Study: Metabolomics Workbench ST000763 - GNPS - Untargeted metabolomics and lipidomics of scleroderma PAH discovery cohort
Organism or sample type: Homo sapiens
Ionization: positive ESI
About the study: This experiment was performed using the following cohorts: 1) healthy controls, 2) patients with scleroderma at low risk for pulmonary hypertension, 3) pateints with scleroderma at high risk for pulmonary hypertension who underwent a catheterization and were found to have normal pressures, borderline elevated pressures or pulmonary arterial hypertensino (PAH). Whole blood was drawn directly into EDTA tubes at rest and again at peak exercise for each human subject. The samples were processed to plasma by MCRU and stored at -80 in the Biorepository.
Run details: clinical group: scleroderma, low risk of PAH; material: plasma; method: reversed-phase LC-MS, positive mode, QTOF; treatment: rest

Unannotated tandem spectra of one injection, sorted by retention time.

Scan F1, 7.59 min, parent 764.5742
101.1087, 2 / 102.1279, 10 / 184.0720, 1 / 579.5298, 16 / 607.3941, 1 / 663.4471, 3 / 764.5696, 100

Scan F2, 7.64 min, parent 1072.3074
281.0491, 14 / 341.0198, 8 / 355.0688, 41 / 369.1251, 6 / 371.1006, 67 / 429.0791, 27 / 445.1174, 20 / 503.1386, 12 / 814.6588, 12 / 1037.2543, 65 / 1072.3113, 100

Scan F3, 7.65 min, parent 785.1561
184.0763, 100 / 643.5975, 11 / 644.5952, 56 / 760.5486, 24 / 760.5892, 73

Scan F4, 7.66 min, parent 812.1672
184.0726, 64 / 626.5796, 13 / 627.5891, 9 / 628.5912, 6 / 652.5974, 10 / 653.6016, 11 / 750.5764, 17 / 751.5599, 6 / 751.5848, 11 / 752.5816, 17 / 753.5593, 6 / 776.5977, 26 / 777.5891, 8 / 787.6691, 67 / 788.6723, 62 / 809.6527, 100 / 810.6536, 90 / 812.1619, 52

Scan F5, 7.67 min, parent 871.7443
184.0734, 15 / 813.6848, 100 / 871.7388, 16

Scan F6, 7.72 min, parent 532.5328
143.0163, 26 / 151.0965, 17 / 329.2145, 34 / 515.4136, 100 / 532.5311, 43

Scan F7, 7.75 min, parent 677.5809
59.0629, 12 / 579.5363, 100 / 617.2099, 5 / 677.5774, 45

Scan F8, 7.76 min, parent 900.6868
184.0728, 15 / 813.6825, 30 / 842.6633, 4 / 900.6831, 100

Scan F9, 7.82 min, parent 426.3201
86.0976, 3 / 88.1107, 2 / 100.1102, 2 / 118.9177, 5 / 162.9415, 4 / 162.9497, 9 / 222.0187, 5 / 262.2529, 12 / 409.3190, 10 / 411.3117, 5 / 417.3169, 33 / 426.3199, 100

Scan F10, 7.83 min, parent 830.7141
184.0732, 12 / 185.0762, 4 / 186.0797, 3 / 605.6060, 1 / 640.5898, 1 / 654.6236, 1 / 764.5862, 1 / 767.6611, 4 / 772.5889, 1 / 772.6250, 2 / 776.5818, 1 / 778.6121, 2 / 785.6625, 4 / 811.6617, 2 / 823.6595, 9 / 824.6624, 4 / 825.6590, 2 / 830.7045, 100

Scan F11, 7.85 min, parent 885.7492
184.0743, 12 / 825.6757, 10 / 827.6932, 100 / 885.7415, 19

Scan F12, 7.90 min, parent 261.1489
98.9754, 100 / 99.9771, 40 / 140.9886, 5 / 141.0038, 14 / 141.0414, 24 / 158.9966, 20 / 159.0336, 40 / 160.0028, 15 / 160.0340, 52 / 201.0625, 39

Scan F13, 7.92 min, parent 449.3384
59.0624, 79 / 366.2098, 4 / 420.3209, 10 / 449.3374, 100

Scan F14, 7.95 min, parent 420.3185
84.0841, 3 / 88.1137, 5 / 149.0270, 6 / 150.0259, 3 / 162.9456, 21 / 222.0255, 5 / 250.2567, 7 / 296.9969, 4 / 309.0475, 6 / 313.0007, 7 / 325.0423, 10 / 337.1494, 6 / 337.2253, 9 / 343.0621, 4 / 385.1388, 4 / 411.3077, 17 / 411.3276, 8 / 420.3196, 100

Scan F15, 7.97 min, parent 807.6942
184.0738, 3 / 185.0778, 1 / 387.2954, 3 / 388.2918, 3 / 420.3219, 3 / 421.3346, 1 / 448.3573, 1 / 624.5027, 3 / 624.5584, 2 / 624.6251, 4 / 643.5348, 2 / 666.5939, 2 / 730.4763, 1 / 747.5131, 1 / 748.5025, 2 / 748.5514, 2 / 748.6205, 14 / 807.6918, 100

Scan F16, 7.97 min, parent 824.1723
579.5295, 5 / 640.6004, 63 / 641.5983, 20 / 683.5910, 10 / 764.5955, 100 / 765.6002, 63 / 806.6978, 5 / 824.1650, 19

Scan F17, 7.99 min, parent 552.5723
88.1141, 5 / 264.2673, 38 / 268.2995, 40 / 282.2793, 9 / 284.2972, 12 / 286.3119, 5 / 369.3516, 4 / 465.2834, 4 / 478.4976, 4 / 499.4998, 9 / 516.5110, 12 / 516.5378, 3 / 534.4716, 3 / 534.5191, 38 / 534.5555, 44 / 535.5100, 3 / 535.5418, 33 / 552.5753, 100

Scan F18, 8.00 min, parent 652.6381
59.0625, 9 / 263.2372, 3 / 337.2720, 7 / 339.2954, 2 / 355.2836, 13 / 355.3233, 6 / 379.2853, 9 / 381.3039, 3 / 407.3174, 13 / 435.3426, 2 / 547.4710, 14 / 617.5529, 11 / 634.5961, 3 / 634.6210, 6 / 643.5070, 3 / 643.5317, 4 / 650.5370, 2 / 652.6290, 100

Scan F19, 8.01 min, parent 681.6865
59.0621, 31 / 60.0835, 10 / 88.1134, 7 / 340.2972, 5 / 440.2084, 5 / 495.2659, 8 / 496.2661, 10 / 551.3124, 5 / 552.3263, 16 / 576.5681, 9 / 608.3915, 27 / 664.4562, 100

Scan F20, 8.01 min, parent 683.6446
88.1106, 8 / 147.0658, 6 / 207.0329, 10 / 221.0844, 16 / 266.9965, 7 / 339.2814, 13 / 341.0207, 48 / 345.1771, 9 / 355.0690, 26 / 383.3095, 11 / 400.9852, 7 / 429.0906, 67 / 579.5416, 19 / 648.5745, 11 / 665.6315, 12 / 666.4682, 23 / 666.6057, 6 / 683.6362, 100

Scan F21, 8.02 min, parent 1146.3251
221.0875, 1 / 281.0497, 3 / 341.0146, 3 / 355.0695, 14 / 371.0999, 18 / 415.0298, 3 / 427.7210, 2 / 429.0899, 11 / 445.1278, 8 / 503.1135, 1 / 519.1450, 2 / 577.1064, 1 / 835.6876, 5 / 837.6783, 3 / 1111.2516, 6 / 1111.2855, 5 / 1111.3214, 3 / 1146.3330, 100

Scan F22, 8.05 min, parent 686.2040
207.0340, 2 / 223.0858, 3 / 269.0016, 2 / 283.0611, 1 / 341.0168, 9 / 342.0172, 4 / 343.0180, 10 / 355.0621, 2 / 355.0773, 3 / 356.0615, 1 / 357.0688, 5 / 400.9897, 2 / 401.9795, 1 / 429.0778, 2 / 429.0932, 7 / 430.0923, 8 / 431.0888, 17 / 686.1967, 100

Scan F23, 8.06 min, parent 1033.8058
413.2661, 32 / 642.5833, 9 / 643.5280, 100 / 1033.8082, 51

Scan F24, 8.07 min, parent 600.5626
299.2600, 2 / 313.2743, 17 / 327.2898, 19 / 341.3044, 4 / 369.3516, 3 / 383.3072, 5 / 415.2550, 5 / 565.5202, 47 / 583.5318, 3 / 600.5649, 100

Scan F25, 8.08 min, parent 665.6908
88.1122, 4 / 337.2723, 7 / 338.2746, 6 / 339.2908, 19 / 340.2932, 20 / 365.3058, 18 / 366.3089, 26 / 367.3224, 6 / 368.3247, 10 / 602.5895, 10 / 620.5873, 6 / 630.5511, 100 / 648.5621, 28 / 665.6848, 11

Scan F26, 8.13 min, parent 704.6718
59.0630, 9 / 184.0730, 21 / 185.0762, 4 / 262.2566, 1 / 317.2049, 1 / 318.2202, 1 / 335.2238, 4 / 336.2247, 3 / 369.3497, 6 / 370.3549, 6 / 589.5479, 1 / 606.5614, 1 / 628.6021, 3 / 686.5703, 1 / 687.4500, 1 / 687.5612, 1 / 702.3585, 1 / 704.6651, 100

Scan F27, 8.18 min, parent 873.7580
184.0729, 16 / 815.7000, 100 / 873.7495, 17

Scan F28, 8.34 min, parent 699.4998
253.2525, 2 / 369.3533, 2 / 370.3466, 1 / 579.5363, 22 / 601.5159, 29 / 699.4921, 100

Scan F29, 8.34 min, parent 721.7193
88.1140, 25 / 262.2534, 5 / 264.2642, 3 / 369.3532, 4 / 439.3135, 3 / 451.2122, 6 / 580.5338, 19 / 598.5736, 2 / 604.6041, 20 / 616.6042, 19 / 619.5261, 6 / 620.5227, 2 / 620.5413, 4 / 622.6055, 7 / 622.6379, 4 / 630.6144, 4 / 634.6137, 10 / 721.7225, 100

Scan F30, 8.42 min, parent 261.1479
71.9553, 6 / 98.9754, 100 / 99.9794, 41 / 140.0001, 33 / 140.9996, 6 / 141.0111, 25 / 141.0419, 17 / 158.9976, 6 / 159.0322, 36 / 160.0035, 22 / 160.0352, 15 / 201.0231, 10 / 201.1101, 14 / 220.0947, 15
